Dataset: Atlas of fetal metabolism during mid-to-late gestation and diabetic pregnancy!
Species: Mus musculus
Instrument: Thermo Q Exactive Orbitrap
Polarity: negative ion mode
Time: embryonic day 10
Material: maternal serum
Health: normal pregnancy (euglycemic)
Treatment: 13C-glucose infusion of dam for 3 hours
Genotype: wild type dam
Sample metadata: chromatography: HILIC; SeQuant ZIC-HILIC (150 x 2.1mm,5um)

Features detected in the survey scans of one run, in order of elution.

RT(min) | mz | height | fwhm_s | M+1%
9.23 | 295.0036 | 1.0e5 | 55 | -
9.23 | 259.0211 | 9.1e4 | 22 | -
9.23 | 133.0208 | 8.8e4 | 12 | -
9.23 | 454.8361 | 6.3e4 | 22 | -
9.23 | 726.9392 | 5.3e4 | 22 | -
9.23 | 532.8395 | 5.3e4 | 29 | -
9.23 | 146.0230 | 4.6e4 | 41 | -
9.23 | 137.0240 | 4.6e4 | 29 | -
9.23 | 233.9998 | 4.6e4 | 13 | -
9.23 | 199.1687 | 4.2e4 | 92 | -
9.23 | 329.9676 | 4.1e4 | 12 | -
9.23 | 622.9576 | 3.7e4 | 29 | -
9.23 | 184.9323 | 3.7e4 | 61 | -
9.23 | 72.9914 | 3.4e4 | 19 | -
9.23 | 96.0075 | 3.4e4 | 83 | -
9.23 | 182.9450 | 3.3e4 | 12 | -
9.23 | 72.0156 | 3.2e4 | 12 | -
9.23 | 94.9690 | 2.4e4 | 54 | -
9.23 | 426.0200 | 2.1e4 | 12 | -
9.29 | 505.9857 | 3.2e5 | 15 | 10
9.29 | 132.9951 | 2.9e5 | 19 | -
9.29 | 606.9804 | 2.0e5 | 35 | 22
9.29 | 434.8621 | 5.9e4 | 22 | -
9.29 | 236.9865 | 4.5e4 | 15 | -
9.29 | 316.9527 | 4.3e4 | 12 | -
9.29 | 80.9635 | 4.3e4 | 38 | -
9.29 | 182.9801 | 3.4e4 | 28 | -
9.29 | 93.0329 | 2.9e4 | 89 | -
9.29 | 644.9387 | 2.8e4 | 19 | -
9.29 | 136.0386 | 2.7e4 | 12 | -
9.29 | 293.1747 | 2.4e4 | 83 | -
9.29 | 388.9751 | 2.3e4 | 19 | -
9.29 | 630.9510 | 2.2e4 | 15 | -
9.29 | 265.0413 | 1.8e4 | 19 | -
9.34 | 216.9269 | 3.3e5 | 41 | -
9.34 | 174.9453 | 3.1e5 | 45 | -
9.34 | 509.0034 | 2.4e5 | 28 | 25
9.34 | 182.9551 | 8.9e4 | 54 | -
9.34 | 628.9625 | 7.7e4 | 22 | -
9.34 | 198.9163 | 7.6e4 | 38 | -
9.34 | 136.9604 | 6.4e4 | 41 | -
9.34 | 336.8857 | 5.5e4 | 22 | -
9.34 | 356.8601 | 4.1e4 | 35 | -
9.34 | 180.9505 | 3.7e4 | 41 | -
9.34 | 378.8846 | 2.9e4 | 15 | -
9.34 | 129.9986 | 2.1e4 | 58 | -
9.34 | 249.1483 | 2.1e4 | 77 | -
9.34 | 276.9694 | 2.0e4 | 19 | -
9.34 | 175.9450 | 1.9e4 | 12 | -
9.34 | 552.9326 | 1.7e4 | 16 | -
9.39 | 346.9913 | 1.4e5 | 19 | -
9.39 | 118.9498 | 1.3e5 | 41 | -
9.39 | 304.9901 | 1.3e5 | 16 | -
9.39 | 530.9855 | 1.2e5 | 19 | 26
9.39 | 182.9559 | 8.8e4 | 16 | -
9.39 | 293.1340 | 8.5e4 | 19 | -
9.39 | 182.8989 | 6.9e4 | 19 | -
9.39 | 358.8850 | 3.3e4 | 19 | -
9.39 | 135.0345 | 3.2e4 | 25 | -
9.39 | 313.1141 | 3.1e4 | 42 | -
9.39 | 238.9090 | 2.9e4 | 16 | -
9.39 | 276.8939 | 2.8e4 | 16 | -
9.39 | 532.9733 | 2.6e4 | 22 | -
9.39 | 314.0176 | 2.5e4 | 45 | -
9.39 | 135.0079 | 2.5e4 | 19 | -
9.39 | 182.9469 | 2.4e4 | 16 | -
9.39 | 503.1028 | 2.0e4 | 12 | -
9.39 | 134.9237 | 1.9e4 | 12 | -
9.39 | 145.1217 | 1.8e4 | 16 | -
9.39 | 294.9043 | 1.6e4 | 16 | -
9.39 | 131.0697 | 1.4e4 | 13 | -
9.44 | 307.1497 | 5.4e5 | 16 | 31
9.44 | 261.0716 | 2.5e5 | 16 | -
9.44 | 313.1698 | 2.3e5 | 16 | -
9.44 | 335.1557 | 2.2e5 | 16 | 35
9.44 | 433.0090 | 1.6e5 | 19 | 22
9.44 | 346.9459 | 1.0e5 | 13 | -
9.44 | 359.0480 | 9.8e4 | 19 | -
9.44 | 161.0074 | 9.7e4 | 16 | -
9.44 | 341.1755 | 9.1e4 | 16 | -
9.44 | 405.1259 | 7.9e4 | 16 | -
9.44 | 134.9861 | 7.9e4 | 16 | -
9.44 | 310.1599 | 7.7e4 | 16 | -
9.44 | 328.9356 | 7.6e4 | 13 | -
9.44 | 135.0453 | 6.9e4 | 16 | -
9.44 | 326.9716 | 5.3e4 | 13 | -
9.44 | 158.9422 | 4.5e4 | 19 | -
9.44 | 299.1544 | 4.4e4 | 25 | -
9.44 | 172.9564 | 4.3e4 | 19 | -
9.44 | 187.1071 | 4.2e4 | 16 | -
9.44 | 207.0457 | 4.0e4 | 16 | -
9.44 | 294.1375 | 3.8e4 | 12 | -
9.44 | 390.9525 | 3.5e4 | 13 | -
9.44 | 338.1656 | 3.3e4 | 13 | -
9.44 | 312.9029 | 3.3e4 | 22 | -
9.44 | 448.9858 | 3.0e4 | 19 | -
9.44 | 196.9275 | 2.8e4 | 13 | -
9.44 | 552.9677 | 2.6e4 | 13 | -
9.44 | 220.8982 | 2.6e4 | 16 | -
9.44 | 650.9439 | 2.5e4 | 12 | -
9.44 | 454.9916 | 2.4e4 | 13 | -
9.44 | 434.9972 | 2.2e4 | 13 | -
9.49 | 316.0433 | 2.8e5 | 25 | 15
9.49 | 335.0332 | 1.5e5 | 16 | 16
9.49 | 258.9767 | 1.4e5 | 16 | -
9.49 | 138.0382 | 1.4e5 | 16 | -
9.49 | 210.0232 | 1.4e5 | 16 | 26
9.49 | 139.0416 | 1.3e5 | 16 | -
9.49 | 152.9845 | 1.1e5 | 13 | -
9.49 | 213.0331 | 1.0e5 | 16 | -
9.49 | 432.9747 | 1.0e5 | 35 | 16
9.49 | 627.1104 | 6.4e4 | 13 | 46
9.49 | 543.0191 | 6.0e4 | 13 | -
9.49 | 182.9955 | 5.5e4 | 83 | -
9.49 | 128.9836 | 4.8e4 | 13 | -
9.49 | 122.9658 | 2.5e4 | 13 | -
9.49 | 307.0785 | 1.9e4 | 13 | -
9.55 | 374.9903 | 4.3e4 | 13 | -
9.55 | 184.9510 | 3.2e4 | 83 | -
9.55 | 313.1981 | 3.1e4 | 19 | -
9.60 | 607.1286 | 3.2e5 | 34 | 23
9.60 | 499.1027 | 2.8e5 | 18 | 27
9.60 | 114.0538 | 1.4e5 | 9 | -
9.60 | 168.0803 | 9.2e4 | 102 | -
9.65 | 352.0125 | 3.8e5 | 15 | -
9.65 | 351.0131 | 3.4e5 | 15 | -
9.65 | 606.1394 | 2.3e5 | 18 | -
9.65 | 187.9815 | 1.4e5 | 21 | -
9.65 | 175.5019 | 1.3e5 | 9 | -
9.70 | 123.0265 | 3.9e5 | 15 | -
9.70 | 203.1021 | 3.7e5 | 21 | -
9.70 | 123.0769 | 3.4e5 | 15 | -
9.70 | 583.3294 | 2.3e5 | 21 | -
9.70 | 626.0908 | 2.2e5 | 12 | -
9.70 | 636.0821 | 1.7e5 | 27 | -
9.70 | 145.5187 | 1.4e5 | 14 | -
9.70 | 175.0023 | 1.4e5 | 18 | -
9.75 | 215.0659 | 5.7e5 | 18 | -
9.75 | 157.0601 | 5.6e5 | 14 | -
9.75 | 913.2078 | 5.4e5 | 18 | 40
9.75 | 100.0386 | 5.1e5 | 14 | -
9.75 | 159.1121 | 4.3e5 | 18 | -
9.75 | 75.0071 | 4.2e5 | 24 | -
9.75 | 217.0814 | 3.8e5 | 12 | -
9.75 | 102.0179 | 3.7e5 | 18 | -
9.75 | 129.0651 | 3.5e5 | 14 | -
9.75 | 185.0551 | 3.4e5 | 14 | -
9.75 | 159.0758 | 3.0e5 | 14 | -
9.75 | 73.0214 | 3.0e5 | 21 | -
9.75 | 141.0652 | 2.6e5 | 14 | -
9.75 | 173.4952 | 2.6e5 | 21 | -
9.75 | 228.0739 | 2.5e5 | 12 | -
9.75 | 243.5059 | 2.4e5 | 14 | -
9.75 | 171.0758 | 2.2e5 | 18 | -
9.75 | 123.5399 | 2.0e5 | 14 | -
9.75 | 502.1669 | 1.6e5 | 21 | -
9.75 | 101.5482 | 1.5e5 | 18 | -
9.75 | 166.0062 | 1.3e5 | 18 | -
9.75 | 88.0358 | 1.2e5 | 15 | -
9.75 | 145.7940 | 1.1e5 | 14 | -
9.80 | 347.9995 | 3.7e5 | 27 | -
9.80 | 145.0530 | 3.2e5 | 24 | -
9.80 | 145.0122 | 3.1e5 | 18 | -
9.80 | 145.0466 | 2.9e5 | 14 | -
9.80 | 123.0048 | 2.6e5 | 18 | -
9.80 | 201.0501 | 2.6e5 | 14 | -
9.80 | 245.0768 | 2.5e5 | 14 | -
9.80 | 145.0273 | 2.2e5 | 21 | -
9.80 | 233.0761 | 2.2e5 | 18 | -
9.80 | 91.2424 | 2.1e5 | 24 | -
9.80 | 230.9953 | 2.0e5 | 24 | -
9.80 | 637.0876 | 1.8e5 | 18 | -
9.80 | 497.0413 | 1.5e5 | 24 | -
9.84 | 291.9512 | 5.5e5 | 27 | -
9.84 | 145.0490 | 3.8e5 | 18 | -
9.84 | 523.0848 | 2.0e5 | 24 | -
9.84 | 145.0231 | 1.9e5 | 21 | -
9.84 | 98.0230 | 1.8e5 | 21 | -
9.84 | 222.9848 | 7.6e4 | 24 | -
9.89 | 145.0593 | 2.5e5 | 21 | -
9.89 | 274.1401 | 2.2e5 | 9 | -
9.89 | 477.0736 | 1.9e5 | 15 | -
9.89 | 184.9839 | 1.2e5 | 13 | -
9.89 | 235.1690 | 1.0e5 | 401 | -
9.95 | 118.9969 | 1.5e5 | 16 | -
9.95 | 136.0315 | 8.7e4 | 13 | -
10.00 | 897.2383 | 3.2e5 | 34 | -
10.00 | 391.0630 | 1.3e5 | 13 | -
10.00 | 316.0439 | 6.5e4 | 16 | -
10.00 | 146.0230 | 4.2e4 | 392 | -
10.00 | 134.0158 | 3.7e4 | 23 | -
10.05 | 431.0143 | 3.6e5 | 16 | 13
10.05 | 703.1301 | 2.3e5 | 10 | 17
10.05 | 449.0246 | 2.2e5 | 16 | 17
10.05 | 201.1342 | 1.6e5 | 16 | -
10.05 | 168.9795 | 1.3e5 | 13 | -
10.05 | 239.1388 | 6.5e4 | 385 | -
10.05 | 90.0261 | 4.7e4 | 392 | -
10.05 | 719.0965 | 4.6e4 | 13 | -
10.05 | 135.0435 | 3.4e4 | 392 | -
